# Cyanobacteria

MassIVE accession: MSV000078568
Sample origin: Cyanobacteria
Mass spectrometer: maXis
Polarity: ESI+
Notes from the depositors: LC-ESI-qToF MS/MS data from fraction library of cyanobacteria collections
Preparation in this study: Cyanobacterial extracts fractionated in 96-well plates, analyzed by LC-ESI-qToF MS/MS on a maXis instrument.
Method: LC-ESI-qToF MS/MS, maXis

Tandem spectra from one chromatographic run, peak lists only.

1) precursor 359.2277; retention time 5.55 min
    103.983,38
    142.067,34
    147.044,33
    149.024,35
    165.057,36
    165.075,29
    183.115,45
    191.069,100
    192.074,40
    203.181,29
    214.097,30
    214.144,29
    231.141,63
    245.141,29
    247.243,32
    264.200,34
    269.024,32
    271.136,35
    272.178,40
    279.228,28
    280.123,31
    283.071,32
    295.184,44
    298.193,34
    311.050,32
    316.198,33
    339.194,32
    357.216,60

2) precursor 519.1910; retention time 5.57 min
    95.047,11
    117.060,10
    138.041,11
    140.048,10
    167.077,11
    180.085,12
    180.118,10
    186.121,12
    187.088,12
    192.005,16
    219.106,20
    227.946,11
    239.102,14
    244.119,12
    246.127,10
    248.154,10
    257.089,12
    300.995,10
    310.702,10
    315.054,11
    320.107,12
    385.195,13
    391.008,10
    433.206,10
    437.214,11
    480.312,10
    517.268,100
    517.377,12

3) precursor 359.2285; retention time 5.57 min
    76.015,39
    95.050,36
    139.043,35
    149.136,40
    151.037,66
    163.079,41
    164.102,38
    171.079,37
    185.137,39
    191.068,100
    201.012,40
    201.124,35
    224.126,39
    228.129,56
    231.140,63
    239.173,36
    241.149,40
    253.162,40
    254.158,38
    272.173,40
    273.184,40
    279.138,47
    281.149,40
    283.214,46
    301.205,46
    313.173,40
    357.203,61
    357.265,56

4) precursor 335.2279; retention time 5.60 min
    57.015,9
    94.044,9
    96.089,8
    109.027,7
    119.050,8
    135.077,26
    135.111,8
    136.078,7
    147.116,8
    150.070,8
    165.097,8
    175.114,8
    183.123,13
    201.158,12
    206.127,100
    207.135,13
    221.146,9
    223.132,7
    234.156,18
    235.128,25
    238.813,10
    239.921,8
    251.155,10
    255.185,8
    264.161,8
    297.127,7
    318.240,8
    333.202,11

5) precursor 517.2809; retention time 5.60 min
    136.045,73
    139.005,68
    147.083,86
    151.083,90
    181.090,73
    181.125,83
    207.099,88
    230.152,100
    246.092,69
    246.131,78
    249.182,73
    264.132,88
    267.128,86
    267.157,76
    269.151,90
    281.140,83
    281.195,88
    325.141,78
    349.197,75
    352.202,92
    395.295,71
    408.210,81
    439.209,80
    456.295,75
    470.180,73
    489.498,71
    503.331,92
    515.333,88

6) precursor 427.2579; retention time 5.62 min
    95.986,8
    103.981,6
    105.070,6
    139.952,6
    151.115,7
    182.996,6
    197.130,6
    239.096,6
    243.121,6
    268.120,6
    277.133,8
    307.200,6
    322.181,6
    325.210,10
    328.139,6
    338.179,8
    339.274,7
    349.201,13
    359.973,7
    362.219,7
    367.225,100
    367.836,6
    368.229,30
    369.226,7
    406.740,6
    413.179,6
    424.280,7
    425.225,12

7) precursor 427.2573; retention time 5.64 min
    111.024,3
    137.086,3
    144.063,2
    146.032,3
    179.068,3
    180.061,2
    185.088,2
    229.069,2
    239.163,3
    244.055,2
    249.113,2
    269.157,3
    274.108,3
    293.187,4
    307.201,4
    317.165,3
    357.206,2
    359.237,3
    367.224,100
    368.224,26
    369.235,5
    383.225,2
    385.229,5
    386.228,3
    388.756,3
    406.235,3
    422.219,2
    424.224,3

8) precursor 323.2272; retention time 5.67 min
    95.082,26
    142.093,39
    143.095,29
    147.112,33
    148.110,25
    150.107,25
    152.051,27
    160.138,27
    163.109,100
    164.112,58
    187.148,29
    188.110,31
    192.068,26
    197.085,40
    199.169,27
    207.170,26
    234.196,31
    238.042,36
    245.157,31
    250.188,27
    278.225,27
    285.284,29
    291.192,29
    292.201,30
    296.168,28
    304.243,37
    305.202,29
    321.239,33

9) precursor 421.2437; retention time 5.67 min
    119.081,48
    123.117,52
    129.048,57
    154.996,53
    159.077,66
    179.064,54
    179.110,51
    179.144,50
    189.025,65
    192.087,65
    193.095,60
    202.173,49
    239.105,64
    262.070,53
    295.173,60
    319.971,63
    321.169,100
    322.174,58
    339.187,51
    351.168,49
    361.209,62
    373.202,55
    384.150,51
    385.241,70
    402.280,58
    406.135,54
    414.201,50
    419.258,53

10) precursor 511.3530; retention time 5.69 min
    125.037,7
    148.052,7
    149.036,7
    175.081,9
    211.069,8
    217.942,7
    219.970,9
    226.809,7
    233.165,8
    245.123,7
    277.203,8
    304.170,7
    315.715,8
    328.201,7
    367.227,26
    368.243,8
    379.175,7
    379.221,10
    394.245,8
    395.254,100
    395.675,7
    396.118,8
    396.257,41
    427.246,9
    439.309,9
    479.322,13
    493.327,17
    509.323,13

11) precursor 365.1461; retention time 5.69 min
    95.050,56
    103.072,49
    121.104,76
    123.080,56
    134.100,52
    139.111,78
    143.095,49
    145.101,49
    149.094,53
    158.123,51
    159.112,53
    160.133,58
    170.106,53
    172.110,49
    175.114,51
    179.131,53
    215.187,49
    223.136,51
    240.199,53
    241.134,50
    263.085,51
    268.306,52
    287.330,54
    322.167,50
    345.414,53
    347.129,50
    349.215,81
    363.250,100

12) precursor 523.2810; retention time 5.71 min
    124.024,12
    139.005,8
    145.114,11
    149.133,14
    153.021,8
    165.016,8
    165.062,9
    177.063,8
    183.104,8
    216.049,10
    228.102,8
    237.122,9
    248.145,100
    249.146,10
    267.102,8
    267.186,7
    347.151,8
    351.192,12
    364.206,8
    411.231,11
    415.181,7
    433.195,41
    443.208,8
    451.205,26
    462.217,8
    487.669,9
    507.326,11
    523.286,18

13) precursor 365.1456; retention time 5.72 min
    105.041,14
    105.075,13
    119.085,13
    133.105,13
    139.990,19
    141.070,13
    157.096,15
    167.043,13
    175.159,14
    189.148,13
    207.070,15
    207.091,13
    208.099,13
    214.181,13
    232.113,14
    235.068,19
    243.127,15
    261.159,13
    265.103,16
    265.215,20
    300.215,13
    317.197,16
    325.225,18
    335.136,13
    335.176,17
    349.207,24
    362.238,40
    363.249,100

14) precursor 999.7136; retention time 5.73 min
    192.120,1
    268.143,1
    333.179,1
    351.185,2
    357.190,1
    367.229,2
    368.226,1
    379.227,1
    394.256,2
    395.256,20
    396.261,6
    397.253,2
    408.235,1
    433.106,1
    479.309,1
    482.247,1
    493.329,4
    494.337,3
    495.335,1
    501.299,1
    506.380,2
    511.340,100
    512.343,34
    513.277,1
    513.346,11
    514.352,2
    667.375,1
    692.372,1

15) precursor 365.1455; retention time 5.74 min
    119.087,23
    145.085,23
    149.095,26
    154.054,26
    165.072,25
    175.078,23
    182.129,23
    185.140,23
    186.094,22
    189.099,23
    192.110,22
    195.024,22
    203.173,32
    245.170,22
    253.137,25
    253.206,25
    261.182,22
    266.105,22
    277.131,24
    289.175,28
    295.129,24
    307.143,30
    317.239,39
    321.055,27
    337.724,27
    347.248,23
    362.235,55
    363.251,100

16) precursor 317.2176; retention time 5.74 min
    91.055,35
    109.100,30
    119.083,37
    120.091,32
    121.113,34
    123.080,30
    129.094,30
    135.079,32
    135.116,34
    139.137,33
    143.095,30
    145.110,42
    149.024,35
    151.079,34
    157.110,36
    163.112,34
    171.110,35
    181.102,39
    184.167,32
    211.159,34
    222.053,34
    223.172,30
    229.080,39
    258.153,31
    283.207,54
    301.219,85
    315.157,32
    315.228,100

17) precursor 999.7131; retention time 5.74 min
    175.076,1
    267.136,1
    285.145,1
    304.169,1
    367.221,2
    379.239,1
    394.244,2
    395.256,24
    396.262,5
    479.312,3
    481.313,1
    493.324,3
    494.341,2
    508.380,1
    511.341,100
    512.342,30
    513.347,5
    514.317,1
    514.364,1

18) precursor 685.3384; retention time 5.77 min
    160.037,10
    211.086,10
    223.023,10
    278.125,10
    282.163,10
    285.200,10
    358.206,11
    361.230,15
    365.131,10
    367.265,10
    373.153,10
    434.698,10
    547.221,12
    547.252,13
    567.295,10
    583.312,11
    593.274,100
    594.272,37
    594.561,10
    595.285,22
    613.299,11
    621.266,40
    622.281,13
    667.305,50
    668.317,40
    681.314,10
    683.202,11
    683.328,18

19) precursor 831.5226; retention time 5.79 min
    133.102,1
    248.143,1
    285.220,2
    307.203,4
    325.211,1
    367.225,77
    367.300,1
    368.226,21
    369.230,3
    385.229,1
    395.250,1
    427.245,100
    428.250,24
    429.250,6
    511.341,1
    533.318,1

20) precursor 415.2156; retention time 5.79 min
    101.020,18
    107.083,22
    121.098,18
    126.036,21
    138.038,44
    162.039,16
    177.121,25
    194.102,36
    204.084,21
    205.163,42
    206.097,97
    206.163,35
    209.090,17
    211.066,16
    232.118,46
    233.116,17
    246.133,17
    249.142,100
    249.183,26
    250.140,22
    251.190,16
    278.102,27
    293.133,51
    333.136,21
    341.174,17
    371.215,21
    376.070,17
    395.294,23

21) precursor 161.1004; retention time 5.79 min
    71.038,23
    93.071,42
    105.032,35
    105.069,20
    105.956,31
    107.046,23
    117.077,32
    118.076,26
    121.064,48
    122.102,36
    128.058,38
    129.073,28
    131.046,45
    131.090,31
    133.104,66
    143.093,34
    145.064,40
    146.072,100
    147.075,32
    159.077,24

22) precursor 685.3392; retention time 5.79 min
    158.977,9
    246.124,9
    248.157,11
    362.242,10
    367.222,11
    377.237,9
    418.207,15
    427.253,9
    493.226,24
    507.222,17
    519.236,12
    521.198,20
    523.260,9
    533.206,13
    547.223,19
    552.227,9
    562.262,10
    584.298,11
    593.275,100
    593.365,12
    594.279,30
    595.280,10
    621.268,45
    622.273,15
    634.251,9
    639.306,15
    667.313,35
    668.318,31

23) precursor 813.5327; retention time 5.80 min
    105.067,3
    109.075,3
    125.024,3
    163.150,3
    171.111,3
    188.148,3
    193.086,7
    211.094,25
    212.096,3
    222.168,3
    307.195,7
    323.180,6
    346.806,3
    367.225,93
    368.229,33
    369.236,7
    391.250,3
    392.254,3
    403.208,3
    407.274,3
    409.256,100
    410.260,24
    411.256,3
    427.244,98
    428.248,33
    429.255,13
    572.193,3
    810.396,3

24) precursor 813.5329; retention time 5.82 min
    193.087,5
    211.094,28
    213.102,2
    221.153,4
    228.006,3
    248.146,5
    249.143,2
    258.181,3
    277.127,2
    305.170,3
    307.201,5
    351.240,4
    367.224,65
    368.229,24
    370.235,5
    385.234,2
    391.240,9
    409.185,4
    409.256,100
    410.260,31
    411.259,7
    417.215,4
    427.246,85
    427.840,3
    427.877,3
    428.246,32
    429.250,4
    501.289,3

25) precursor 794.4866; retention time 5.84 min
    95.089,33
    131.010,28
    225.111,35
    245.111,29
    248.147,29
    256.006,29
    263.121,29
    331.174,29
    367.227,74
    368.234,51
    386.225,40
    387.215,46
    387.254,45
    389.273,100
    390.192,30
    390.242,35
    391.198,42
    391.226,31
    409.266,56
    427.246,67
    443.280,29
    501.299,34
    556.241,29
    579.359,29
    642.384,39
    722.205,32
    722.415,84
    723.403,67

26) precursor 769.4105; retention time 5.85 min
    128.065,3
    170.115,5
    174.131,4
    175.144,3
    180.105,5
    221.143,3
    278.087,5
    278.111,7
    307.199,5
    311.206,4
    311.238,4
    361.235,14
    362.243,4
    363.250,6
    363.975,3
    364.259,5
    365.136,100
    366.141,25
    367.146,9
    367.225,50
    368.226,16
    369.228,6
    370.236,4
    381.202,3
    427.245,58
    427.311,6
    428.252,16
    429.252,8

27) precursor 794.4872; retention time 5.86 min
    105.071,26
    135.108,27
    170.117,32
    185.134,27
    204.095,31
    208.097,26
    219.074,28
    220.112,26
    259.042,26
    297.121,26
    347.184,26
    359.280,30
    362.261,26
    367.225,81
    368.222,68
    368.250,30
    380.171,27
    385.239,36
    387.249,61
    389.270,53
    391.246,34
    396.277,33
    417.020,27
    427.243,63
    428.245,59
    610.205,28
    722.399,100
    723.398,48

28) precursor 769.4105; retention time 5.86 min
    107.083,4
    161.063,3
    180.104,5
    198.103,4
    278.105,4
    305.116,3
    307.196,4
    344.155,3
    355.129,3
    361.233,8
    362.242,4
    363.251,4
    364.252,4
    365.136,100
    366.140,27
    367.134,8
    367.226,64
    368.226,18
    369.232,6
    415.239,3
    417.191,3
    418.207,4
    427.107,3
    427.245,40
    428.251,13
    429.256,6
    512.371,3
    737.442,3

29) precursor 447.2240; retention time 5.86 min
    119.048,26
    126.036,26
    130.081,26
    138.039,68
    192.094,35
    194.086,34
    207.102,28
    211.103,27
    231.017,27
    237.156,26
    246.130,71
    247.135,71
    248.132,50
    248.157,37
    263.157,45
    275.058,27
    280.120,65
    306.125,26
    307.128,39
    357.179,27
    357.254,27
    373.737,33
    385.228,100
    386.230,61
    387.233,53
    403.230,27
    444.210,32
    445.224,47

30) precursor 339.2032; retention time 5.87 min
    99.078,50
    106.069,45
    121.104,89
    130.079,48
    134.989,50
    146.004,67
    160.120,54
    165.126,50
    173.099,60
    177.169,50
    179.083,48
    184.050,48
    191.044,50
    195.139,87
    222.029,53
    233.205,50
    251.146,57
    273.075,52
    299.138,52
    301.228,46
    302.180,48
    302.223,49
    304.255,55
    309.164,46
    319.228,58
    337.200,46
    337.206,91
    337.233,100

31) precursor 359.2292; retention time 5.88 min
    135.079,7
    153.051,3
    163.073,4
    164.079,3
    169.106,2
    176.117,5
    189.089,13
    189.128,3
    190.095,3
    201.127,2
    229.118,3
    230.128,27
    231.128,5
    241.120,2
    245.112,3
    247.129,3
    262.119,4
    270.118,3
    271.131,100
    272.134,16
    283.195,2
    288.125,2
    301.218,3
    303.156,2
    341.207,5
    342.213,5
    356.295,2
    357.206,4

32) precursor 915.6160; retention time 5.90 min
    117.070,6
    171.115,6
    177.085,18
    246.146,6
    259.176,6
    367.224,42
    368.225,24
    395.260,7
    423.273,6
    427.238,17
    428.245,8
    428.481,7
    430.223,16
    430.308,6
    431.229,7
    433.299,9
    451.201,8
    493.325,13
    494.328,7
    502.290,8
    511.338,100
    512.341,41
    513.350,17
    514.336,7
    558.382,7
    559.266,5
    789.987,7
    912.394,6

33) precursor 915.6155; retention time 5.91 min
    177.093,23
    205.085,8
    245.151,8
    258.088,8
    279.121,8
    280.132,15
    282.103,9
    367.219,40
    368.225,15
    381.028,8
    385.039,9
    427.253,15
    429.226,12
    430.213,48
    431.217,17
    431.302,9
    432.236,9
    433.293,24
    434.280,9
    443.178,8
    443.210,10
    451.205,10
    486.294,8
    493.327,23
    494.327,12
    496.331,8
    511.336,100
    512.338,33

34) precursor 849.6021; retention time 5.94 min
    177.091,13
    192.106,5
    219.103,3
    232.145,6
    233.077,3
    272.177,6
    273.173,5
    278.094,3
    283.161,3
    286.191,6
    304.165,4
    327.231,3
    361.235,34
    362.241,10
    362.299,6
    363.246,4
    367.222,18
    368.231,6
    377.182,3
    423.295,4
    426.490,3
    493.322,13
    494.340,7
    511.336,100
    512.257,3
    512.344,40
    513.341,7
    533.321,4

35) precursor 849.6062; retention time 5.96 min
    160.032,3
    177.089,20
    200.051,3
    200.155,3
    201.086,3
    232.152,5
    250.154,3
    257.157,3
    272.174,5
    274.078,3
    285.184,9
    304.159,4
    357.229,3
    361.232,19
    362.234,3
    362.300,4
    363.301,3
    367.223,22
    368.229,6
    433.105,3
    443.213,3
    493.328,11
    496.334,3
    499.283,3
    511.338,100
    512.341,40
    513.346,7
    724.366,3

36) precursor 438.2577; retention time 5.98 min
    105.073,54
    128.962,46
    148.073,56
    150.097,47
    158.969,59
    164.115,52
    175.144,47
    177.163,51
    178.081,74
    189.012,59
    196.094,60
    199.143,46
    207.105,49
    211.089,58
    245.123,55
    251.206,61
    264.151,53
    266.946,57
    277.856,47
    288.205,49
    344.203,58
    359.676,47
    360.136,52
    362.265,100
    435.187,54
    436.268,56
    436.333,60
    436.749,63

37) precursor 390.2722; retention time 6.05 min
    106.075,65
    119.085,89
    129.067,69
    133.077,78
    149.031,75
    150.026,72
    165.080,63
    166.082,80
    171.019,74
    191.153,85
    215.170,69
    222.099,66
    226.031,63
    234.020,100
    238.026,71
    253.069,75
    265.139,89
    289.110,92
    339.176,82
    343.181,68
    343.222,66
    344.225,77
    350.041,71
    356.269,74
    359.234,85
    372.188,80
    375.180,66
    388.258,71

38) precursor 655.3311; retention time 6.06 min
    142.850,17
    161.096,17
    165.029,18
    190.094,17
    219.139,28
    231.097,21
    317.207,48
    319.229,30
    320.249,18
    321.235,22
    322.245,17
    337.047,17
    341.203,33
    357.185,28
    359.220,50
    361.243,31
    375.190,17
    391.268,18
    431.249,20
    473.150,17
    493.084,18
    507.281,25
    562.178,19
    563.226,28
    595.295,100
    596.283,34
    637.292,24
    641.273,21

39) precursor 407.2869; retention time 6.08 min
    105.004,58
    140.108,54
    154.081,54
    159.128,56
    173.146,46
    179.065,46
    193.088,81
    194.093,48
    205.083,52
    209.129,65
    227.103,49
    231.099,52
    237.089,48
    264.087,48
    269.216,52
    317.177,56
    321.211,49
    327.233,99
    329.164,47
    333.252,56
    347.207,48
    365.228,56
    370.195,53
    384.212,61
    404.161,51
    405.174,71
    405.244,52
    405.267,100

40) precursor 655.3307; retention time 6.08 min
    175.109,21
    219.141,43
    231.105,20
    231.138,18
    261.163,15
    292.191,16
    301.217,20
    303.312,17
    317.211,52
    319.219,20
    321.242,20
    341.205,21
    359.218,40
    360.217,19
    361.235,100
    418.171,17
    435.219,18
    493.211,16
    495.224,16
    535.244,19
    535.273,19
    595.295,62
    596.300,49
    611.375,16
    623.280,21
    626.286,24
    628.285,16
    637.337,21

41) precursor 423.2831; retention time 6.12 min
    109.104,9
    149.099,15
    172.121,11
    177.164,9
    187.032,9
    193.079,11
    194.092,10
    211.092,100
    212.103,22
    214.141,11
    216.146,10
    225.075,10
    227.109,8
    269.224,9
    299.097,9
    299.265,10
    305.164,8
    312.212,9
    326.226,9
    331.135,8
    337.190,11
    359.393,9
    361.244,9
    367.231,19
    372.183,9
    387.243,12
    390.132,9
    405.270,24

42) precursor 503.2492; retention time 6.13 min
    109.063,20
    125.097,25
    131.093,25
    151.005,19
    165.052,17
    175.147,17
    191.143,17
    204.138,17
    221.043,17
    231.153,21
    247.146,21
    248.147,19
    271.228,17
    288.151,32
    288.212,21
    304.134,17
    314.134,17
    327.222,17
    334.143,21
    335.687,17
    358.178,18
    360.250,17
    362.069,18
    388.222,20
    402.185,18
    438.242,34
    501.211,19
    501.290,100

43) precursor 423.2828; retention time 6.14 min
    125.022,17
    138.036,12
    179.178,13
    181.102,12
    192.112,12
    193.091,18
    207.182,12
    211.095,100
    212.095,18
    215.149,12
    250.182,12
    268.186,12
    301.185,13
    308.207,13
    333.180,13
    338.198,12
    341.209,13
    366.983,13
    367.225,30
    375.180,18
    387.244,19
    405.255,27
    405.334,12
    406.247,31
    412.180,13
    420.256,14
    421.024,13
    421.225,33

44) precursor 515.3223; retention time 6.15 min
    122.109,48
    125.023,50
    133.076,52
    147.039,49
    166.086,62
    175.075,86
    189.097,49
    203.190,57
    219.163,46
    248.104,51
    250.139,72
    270.145,65
    288.156,48
    291.246,50
    309.217,48
    313.183,60
    319.231,77
    329.204,57
    336.182,54
    364.191,62
    396.765,50
    397.169,50
    402.224,98
    426.241,49
    486.257,74
    512.343,100
    513.249,61
    513.352,58

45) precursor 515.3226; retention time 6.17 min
    144.094,11
    151.007,13
    166.096,11
    175.075,44
    175.136,20
    200.113,11
    213.039,11
    217.165,11
    229.133,12
    242.148,11
    250.136,20
    270.146,42
    271.152,19
    288.156,39
    302.155,13
    316.149,22
    316.176,13
    379.354,11
    380.226,12
    402.223,48
    403.236,20
    426.234,52
    429.223,12
    486.262,100
    487.255,19
    487.286,17
    501.273,11
    513.262,16

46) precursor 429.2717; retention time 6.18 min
    91.055,35
    95.095,34
    107.088,38
    133.089,36
    145.103,56
    156.041,41
    157.109,42
    160.123,33
    166.040,36
    177.082,33
    177.161,45
    185.129,35
    201.163,34
    223.008,31
    229.092,40
    285.150,39
    309.229,31
    323.204,57
    327.231,36
    359.216,49
    367.223,100
    369.182,44
    369.230,48
    383.205,36
    427.153,32
    427.249,68
    427.285,86
    427.318,34

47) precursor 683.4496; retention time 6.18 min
    67.028,64
    110.060,50
    131.083,50
    144.011,53
    173.101,50
    177.026,57
    177.113,50
    187.159,50
    191.064,62
    196.090,54
    201.128,55
    235.129,94
    270.076,50
    287.132,53
    301.213,50
    337.255,50
    343.224,100
    361.235,56
    367.149,63
    369.244,83
    386.239,65
    401.211,57
    411.106,50
    419.232,56
    429.260,53
    534.265,52
    596.289,51
    680.452,53

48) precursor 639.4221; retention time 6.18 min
    179.067,13
    191.067,41
    247.115,12
    248.148,16
    263.163,17
    282.138,11
    301.138,72
    301.217,11
    302.227,12
    307.159,13
    325.221,13
    326.197,17
    327.186,14
    337.234,17
    339.114,12
    341.216,20
    345.252,12
    359.221,60
    360.227,24
    361.233,100
    362.236,21
    363.252,31
    385.241,16
    422.699,12
    458.206,12
    559.309,13
    629.781,13
    637.447,12

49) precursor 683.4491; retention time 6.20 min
    128.056,27
    164.112,22
    165.138,28
    189.124,23
    189.143,21
    193.043,20
    198.165,22
    199.115,21
    241.128,21
    248.144,22
    267.086,22
    299.179,20
    301.138,23
    343.215,20
    348.309,22
    360.257,21
    361.236,59
    366.198,24
    380.971,23
    385.231,100
    405.227,26
    407.264,21
    408.167,20
    446.721,26
    513.312,22
    569.323,25
    662.405,24
    680.410,23

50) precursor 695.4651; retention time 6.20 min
    191.069,71
    192.072,9
    198.089,6
    213.046,11
    224.109,7
    235.129,7
    236.113,7
    249.054,6
    258.117,6
    337.210,6
    341.209,11
    358.186,8
    359.218,100
    360.225,10
    361.233,35
    362.241,9
    363.191,15
    363.256,11
    365.223,12
    366.210,6
    381.199,26
    382.210,8
    383.217,37
    384.218,11
    385.233,14
    416.277,6
    434.212,7
    693.393,8

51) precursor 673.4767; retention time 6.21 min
    149.094,5
    179.073,6
    191.069,61
    192.072,9
    215.137,5
    216.108,4
    235.132,5
    245.113,8
    285.142,4
    301.144,7
    313.161,4
    337.235,49
    338.242,11
    341.204,13
    342.212,4
    357.176,9
    358.215,4
    359.219,100
    360.219,18
    361.232,26
    362.231,5
    392.204,4
    393.204,9
    394.193,7
    395.225,4
    396.248,4
    434.217,5
    671.303,6
